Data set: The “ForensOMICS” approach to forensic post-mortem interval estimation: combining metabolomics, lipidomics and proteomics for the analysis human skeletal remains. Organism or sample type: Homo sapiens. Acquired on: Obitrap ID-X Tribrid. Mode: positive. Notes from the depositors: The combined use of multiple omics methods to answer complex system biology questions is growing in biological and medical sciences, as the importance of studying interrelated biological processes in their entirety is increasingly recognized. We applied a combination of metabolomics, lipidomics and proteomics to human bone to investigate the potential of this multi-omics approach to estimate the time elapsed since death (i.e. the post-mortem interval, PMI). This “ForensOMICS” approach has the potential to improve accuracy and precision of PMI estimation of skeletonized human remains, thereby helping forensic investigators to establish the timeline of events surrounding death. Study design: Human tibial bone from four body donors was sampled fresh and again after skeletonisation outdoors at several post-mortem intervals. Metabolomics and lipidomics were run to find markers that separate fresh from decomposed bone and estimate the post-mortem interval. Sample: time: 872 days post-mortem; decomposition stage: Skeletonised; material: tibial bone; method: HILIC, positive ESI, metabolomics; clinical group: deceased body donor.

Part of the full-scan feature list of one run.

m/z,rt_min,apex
152.0564,7.64,1.4e5
128.1067,7.66,8.4e4
115.0863,7.66,8.3e4
384.1879,7.72,6.2e5
313.1501,7.72,5.5e5
358.2082,7.72,2.6e5
335.1320,7.72,1.6e5
429.2452,7.72,1.6e5
367.1613,7.72,1.3e5
173.4582,7.72,1.1e5
185.1280,7.72,8.1e4
611.0520,7.72,5.6e4
406.1695,7.73,2.8e5
371.2038,7.73,2.3e5
442.2405,7.73,1.3e5
595.3075,7.73,6.1e5
725.5192,7.73,3.6e5
603.1611,7.73,2.0e5
564.3579,7.73,2.0e5
173.4616,7.73,1.7e5
166.0859,7.73,1.6e5
835.5843,7.73,1.2e5
594.2136,7.73,1.2e5
475.2182,7.73,1.1e5
199.1073,7.73,9.6e4
665.9196,7.73,9.5e4
709.9461,7.73,9.1e4
508.9936,7.73,7.7e4
800.0568,7.73,7.7e4
843.5812,7.73,7.2e4
231.1698,7.73,6.5e4
754.4728,7.73,6.5e4
578.0772,7.73,6.2e4
596.5086,7.73,6.1e4
100.0753,7.76,1.6e5
126.0546,7.77,3.6e5
667.3287,7.77,3.3e5
382.2449,7.77,2.1e5
297.1914,7.77,1.4e5
599.3785,7.77,7.6e4
393.2096,7.77,7.3e4
844.0833,7.77,5.4e4
288.0760,7.79,1.7e5
638.4698,7.79,1.2e5
284.9900,7.79,8.8e4
775.9848,7.79,7.3e4
483.3761,7.79,7.2e4
263.0080,7.79,6.3e4
524.8578,7.79,6.1e4
235.0132,7.79,5.5e4
126.0546,7.80,3.5e5
770.0470,7.80,2.6e5
593.9426,7.80,2.5e5
100.0754,7.80,2.5e5
131.1175,7.80,2.2e5
667.9794,7.80,1.9e5
217.0027,7.80,1.9e5
791.5584,7.80,1.9e5
623.9530,7.80,1.8e5
734.0185,7.80,1.4e5
616.4571,7.80,1.4e5
285.1914,7.80,1.2e5
350.1430,7.80,1.2e5
141.9582,7.80,1.2e5
858.0988,7.80,1.1e5
652.4101,7.80,1.1e5
513.8875,7.80,1.1e5
557.9137,7.80,1.0e5
548.3922,7.80,1.0e5
592.4180,7.80,8.3e4
404.2265,7.80,8.2e4
345.1877,7.80,8.1e4
562.2581,7.80,7.6e4
567.0260,7.80,7.3e4
721.5059,7.80,7.2e4
437.2353,7.80,7.1e4
157.0968,7.80,7.1e4
740.4620,7.80,6.9e4
797.9981,7.80,6.9e4
441.1975,7.80,6.8e4
539.0486,7.80,6.8e4
349.1828,7.80,6.6e4
629.4687,7.80,6.6e4
842.0246,7.80,6.1e4
376.1954,7.80,6.0e4
814.5745,7.80,6.0e4
705.0109,7.80,5.9e4
640.5346,7.80,5.8e4
602.4413,7.80,5.8e4
660.2985,7.80,5.8e4
458.2279,7.80,5.5e4
158.1172,7.80,5.5e4
778.5452,7.80,5.4e4
334.9723,7.80,5.4e4
131.1176,7.83,2.5e5
430.2654,7.83,8.6e4
655.3438,7.84,6.5e4
114.0910,7.84,5.9e4
288.1913,7.85,7.8e4
258.1807,7.87,1.9e5
130.1587,7.90,4.0e5
313.1500,7.90,1.0e5
216.1590,7.90,2.6e5
942.4703,7.90,5.7e4
230.1858,7.91,1.7e5
130.1588,7.92,4.4e5
212.1389,7.92,2.1e5
292.1651,7.92,9.5e4
340.0470,7.94,2.6e5
444.0564,7.94,1.1e5
553.0578,7.94,9.3e4
499.0566,7.94,8.1e4
497.0593,7.94,6.9e4
874.0710,7.94,5.4e4
338.0496,7.95,3.2e5
713.0658,7.95,3.0e5
285.0464,7.95,2.4e5
711.0687,7.95,2.1e5
336.0526,7.95,1.5e5
287.0435,7.95,1.4e5
283.0494,7.95,1.4e5
717.0599,7.95,1.2e5
446.0534,7.95,1.0e5
709.0716,7.95,9.9e4
391.0536,7.95,9.9e4
393.0505,7.95,9.8e4
552.0592,7.95,9.1e4
177.0431,7.95,8.4e4
554.0567,7.95,7.3e4
448.0504,7.95,7.0e4
143.0812,7.95,6.1e4
501.0536,7.95,5.5e4
343.0054,7.95,5.5e4
342.0441,7.96,8.4e4
179.0402,7.96,7.8e4
290.0018,7.97,5.6e4
159.1237,7.98,6.2e5
150.1122,7.98,4.1e5
211.0685,7.99,5.4e4
189.0866,8.00,1.5e5
229.1542,8.00,1.4e5
130.0496,8.00,9.2e4
172.0600,8.00,6.3e4
145.0968,8.01,3.0e5
836.0858,8.01,8.4e4
244.9715,8.01,7.7e4
858.0988,8.01,7.7e4
372.2593,8.01,7.6e4
263.1385,8.01,7.4e4
535.9010,8.01,6.8e4
734.0186,8.01,6.5e4
816.6387,8.01,5.5e4
175.0573,8.02,6.9e4
118.0859,8.03,3.2e5
328.2323,8.03,7.4e4
358.0554,8.04,2.9e5
241.9634,8.04,7.1e4
251.9922,8.05,1.2e5
380.0377,8.05,9.5e4
255.0004,8.05,7.6e4
295.9561,8.05,7.1e4
281.1580,8.06,6.3e4
331.1160,8.08,1.2e5
297.1318,8.08,8.4e4
422.1798,8.08,5.4e4
226.0236,8.08,1.1e5
112.8954,8.08,9.0e4
230.1382,8.08,6.4e4
736.4861,8.08,6.0e4
453.2093,8.10,2.0e5
497.2354,8.10,1.6e5
585.2873,8.10,1.0e5
768.4616,8.10,8.6e4
746.4491,8.10,8.1e4
208.0133,8.10,7.5e4
669.9453,8.10,7.4e4
713.9710,8.10,7.1e4
691.9581,8.10,7.0e4
780.0096,8.10,6.7e4
393.9466,8.10,6.5e4
702.9243,8.10,6.1e4
103.0540,8.10,5.9e4
724.9376,8.10,5.8e4
717.3658,8.10,5.6e4
598.2965,8.10,5.5e4
131.0488,8.10,5.4e4
254.1605,8.11,1.1e5
280.8179,8.11,6.3e4
409.9206,8.12,1.9e5
661.8038,8.12,1.0e5
577.8423,8.12,7.0e4
128.0816,8.13,4.1e5
610.7176,8.13,1.1e5
131.1176,8.14,3.6e5
794.6137,8.14,3.6e5
626.6916,8.14,3.4e5
710.6528,8.14,3.3e5
878.5747,8.14,2.3e5
114.0911,8.14,1.9e5
628.6900,8.14,1.9e5
